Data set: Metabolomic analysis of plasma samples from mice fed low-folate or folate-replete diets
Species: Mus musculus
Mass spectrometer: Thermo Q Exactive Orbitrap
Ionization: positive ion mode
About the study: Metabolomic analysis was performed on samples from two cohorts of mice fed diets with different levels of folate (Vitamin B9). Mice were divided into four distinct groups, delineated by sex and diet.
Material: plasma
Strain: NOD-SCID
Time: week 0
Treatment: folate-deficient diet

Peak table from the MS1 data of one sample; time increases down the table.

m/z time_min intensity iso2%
683.132 10.88 2.1e5 -
460.824 10.88 1.4e5 -
476.826 10.88 1.4e5 -
236.928 10.88 1.2e5 -
578.775 10.88 1.1e5 -
438.842 10.90 3.7e5 -
290.269 10.90 1.7e5 -
715.853 10.90 1.6e5 -
751.544 10.90 1.6e5 -
853.432 10.90 1.4e5 -
223.074 10.92 2.1e5 -
715.663 10.92 2.1e5 -
681.903 10.92 1.6e5 -
651.554 10.92 1.2e5 -
873.327 10.92 1.2e5 -
203.053 10.94 5.0e5 -
358.875 10.94 3.7e5 -
436.866 10.94 2.3e5 -
212.109 10.94 2.1e5 -
814.626 10.94 2.0e5 -
652.429 10.94 2.0e5 -
396.860 10.94 1.4e5 -
469.105 10.94 1.3e5 -
173.154 10.94 1.2e5 -
784.582 10.96 5.6e5 -
256.928 10.96 4.6e5 -
380.857 10.96 3.5e5 -
278.909 10.96 3.2e5 -
835.602 10.96 3.1e5 -
683.176 10.96 3.0e5 -
714.469 10.96 2.5e5 -
751.294 10.96 2.0e5 -
84.284 10.96 1.5e5 -
681.810 10.96 1.5e5 -
316.894 10.96 1.4e5 -
194.085 10.98 3.8e5 -
873.428 10.98 2.2e5 -
873.627 10.98 2.0e5 -
750.090 10.98 1.9e5 -
791.045 10.98 1.3e5 -
